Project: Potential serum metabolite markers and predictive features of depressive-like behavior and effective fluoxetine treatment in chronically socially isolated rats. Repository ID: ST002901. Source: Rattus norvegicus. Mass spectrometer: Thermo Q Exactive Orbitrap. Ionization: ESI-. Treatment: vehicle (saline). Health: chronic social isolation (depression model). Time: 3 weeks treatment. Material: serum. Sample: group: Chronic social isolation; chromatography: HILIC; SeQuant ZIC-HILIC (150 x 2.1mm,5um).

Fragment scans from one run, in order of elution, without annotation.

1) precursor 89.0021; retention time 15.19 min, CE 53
strong (>30%): 71.0139 87.0093

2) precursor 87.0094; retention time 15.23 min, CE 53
strong (>30%): 87.0094
medium (5-30%): 57.5320 82.3107

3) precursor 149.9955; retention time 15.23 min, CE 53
strong (>30%): 50.3572 53.6034 54.8313 81.1205 105.8728 136.9317

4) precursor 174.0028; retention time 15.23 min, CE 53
strong (>30%): 61.9883
medium (5-30%): 89.0249
weak (<5%): 63.0013 67.0241 73.9357 99.9271 110.0238 119.9562 131.1386

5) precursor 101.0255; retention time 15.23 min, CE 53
strong (>30%): 55.2775 73.0299 101.0255

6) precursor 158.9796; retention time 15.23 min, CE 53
strong (>30%): 104.9878 132.9825
medium (5-30%): 52.4958 58.1976 73.0296 74.6149 74.6610 85.8072 92.6909 101.6099 114.4340 117.2544 126.7413 145.4251

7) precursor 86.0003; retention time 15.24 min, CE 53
strong (>30%): 86.0000
medium (5-30%): 50.2426 54.5944 60.8166 75.7062 81.1139

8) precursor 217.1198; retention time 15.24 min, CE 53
strong (>30%): 64.8303 80.7309 98.8038 117.1637 145.0993 152.2700 168.9303 174.6444 217.1193

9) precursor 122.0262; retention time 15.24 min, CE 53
strong (>30%): 61.9885 78.0387 94.0309 122.0261

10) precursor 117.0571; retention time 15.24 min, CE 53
strong (>30%): 99.9267
medium (5-30%): 53.6730 63.4423 64.0269 78.7463

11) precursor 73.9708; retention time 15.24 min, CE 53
strong (>30%): 54.4146 57.2418

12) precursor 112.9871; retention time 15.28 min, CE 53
strong (>30%): 68.9958
medium (5-30%): 112.9871
weak (<5%): 84.9973 85.0301

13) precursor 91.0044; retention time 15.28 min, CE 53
strong (>30%): 69.9909 86.0755 87.4590

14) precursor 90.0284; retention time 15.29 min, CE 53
strong (>30%): 90.0285
weak (<5%): 59.7376

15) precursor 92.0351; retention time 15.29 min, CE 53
strong (>30%): 92.0352
weak (<5%): 53.8185 58.4545 66.8744

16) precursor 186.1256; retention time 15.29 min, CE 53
strong (>30%): 186.1254
medium (5-30%): 53.7670 68.3353 70.5163 76.5809 103.0549

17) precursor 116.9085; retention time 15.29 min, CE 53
strong (>30%): 91.9752 99.9268
medium (5-30%): 54.0825 55.0410 71.0505

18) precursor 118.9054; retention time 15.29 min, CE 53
strong (>30%): 59.5650 76.6841 77.6006 80.8184 91.9740 107.4815 107.7492

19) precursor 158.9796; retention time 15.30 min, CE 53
strong (>30%): 103.9907 131.9859
medium (5-30%): 57.9754 84.9540

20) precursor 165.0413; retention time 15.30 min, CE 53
strong (>30%): 51.4255 54.6265 75.0090 89.0107 91.7948

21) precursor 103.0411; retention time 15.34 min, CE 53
strong (>30%): 57.0344 59.0137 73.0294 103.0414
medium (5-30%): 74.9939

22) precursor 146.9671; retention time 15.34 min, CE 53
strong (>30%): 61.9883
medium (5-30%): 87.9262 89.0251 102.9499
weak (<5%): 51.0601

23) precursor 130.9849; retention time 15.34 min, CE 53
strong (>30%): 74.9942 102.9898
medium (5-30%): 85.0666 129.1700

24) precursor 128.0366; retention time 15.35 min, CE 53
strong (>30%): 61.8197 100.3671 119.1945 128.0369

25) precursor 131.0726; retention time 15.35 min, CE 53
strong (>30%): 74.9939 85.0667 102.9900 131.0726

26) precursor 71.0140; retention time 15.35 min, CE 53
strong (>30%): 55.5971 71.0140

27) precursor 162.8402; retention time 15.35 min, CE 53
strong (>30%): 55.9457 62.4681 64.2777 78.5414 84.1570 88.4756 106.7202 122.2024 148.1005 155.4645 162.8405

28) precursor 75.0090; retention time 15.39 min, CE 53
strong (>30%): 75.0089

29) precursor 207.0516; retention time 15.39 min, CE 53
strong (>30%): 50.8834 70.5159 105.7750 187.1069 198.6672

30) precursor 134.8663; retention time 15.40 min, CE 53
strong (>30%): 134.8668
medium (5-30%): 51.0045 75.0090 76.0046 93.8791

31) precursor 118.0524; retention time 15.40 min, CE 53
strong (>30%): 74.0252 76.0354 80.9579 91.9783

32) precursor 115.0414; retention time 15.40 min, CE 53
strong (>30%): 60.0666 66.9228 77.9654 81.0042

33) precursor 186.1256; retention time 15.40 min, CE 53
strong (>30%): 131.0841
medium (5-30%): 53.1137 53.8330 54.1715 55.1120 59.7630 71.6511 133.9785

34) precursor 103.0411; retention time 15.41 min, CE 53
strong (>30%): 60.1216 65.8055 74.0250 79.8673 91.9744

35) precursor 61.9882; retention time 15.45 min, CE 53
strong (>30%): 61.9883

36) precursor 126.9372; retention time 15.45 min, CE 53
strong (>30%): 82.9466
medium (5-30%): 88.9623 93.8808

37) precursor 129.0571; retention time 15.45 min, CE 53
strong (>30%): 66.9164 77.1087 81.9288 84.9440 111.0625 129.0578

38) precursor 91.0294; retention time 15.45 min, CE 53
strong (>30%): 71.5952 91.0298
medium (5-30%): 53.3911 55.4749 55.9998 62.5017 63.7134 66.1149 78.5182 82.8150

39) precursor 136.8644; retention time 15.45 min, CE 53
strong (>30%): 93.0353 136.8639
medium (5-30%): 54.1976 56.3207 57.8685 69.8327

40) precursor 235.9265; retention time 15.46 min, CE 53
strong (>30%): 88.9712 122.0469 180.0642 207.8003 234.1384

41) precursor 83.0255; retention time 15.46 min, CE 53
strong (>30%): 58.5790 83.0256

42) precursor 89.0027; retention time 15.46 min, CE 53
strong (>30%): 71.0140 87.0095
medium (5-30%): 72.9933

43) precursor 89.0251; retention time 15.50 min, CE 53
strong (>30%): 89.0251
weak (<5%): 71.0139 87.0095

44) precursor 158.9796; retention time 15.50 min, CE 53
strong (>30%): 102.9898 130.9848
weak (<5%): 53.0149 66.0248 103.9669 158.9798

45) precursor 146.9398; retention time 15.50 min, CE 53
strong (>30%): 61.9883
medium (5-30%): 58.9588 89.0250
weak (<5%): 71.0909

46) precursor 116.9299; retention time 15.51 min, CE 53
strong (>30%): 99.9267 116.9300
medium (5-30%): 71.0506 73.0299 114.9922

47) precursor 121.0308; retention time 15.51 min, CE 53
strong (>30%): 121.0307
medium (5-30%): 53.6400 73.8393 88.7208 110.2068

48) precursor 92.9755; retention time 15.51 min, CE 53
strong (>30%): 52.2903 53.3534 60.2467 64.6365 85.4414

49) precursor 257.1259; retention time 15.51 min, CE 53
strong (>30%): 55.3764 69.8455 77.6534 79.8758 83.4146 83.4476 90.5536 145.7581

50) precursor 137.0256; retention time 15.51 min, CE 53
strong (>30%): 93.0352
medium (5-30%): 52.5816 53.4147 58.5977 61.1040 65.2386 65.5887 69.7664 81.1918 83.2017

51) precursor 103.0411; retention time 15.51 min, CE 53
strong (>30%): 50.6227 51.2436 55.7528 59.0135 63.0014 91.9767 96.6322
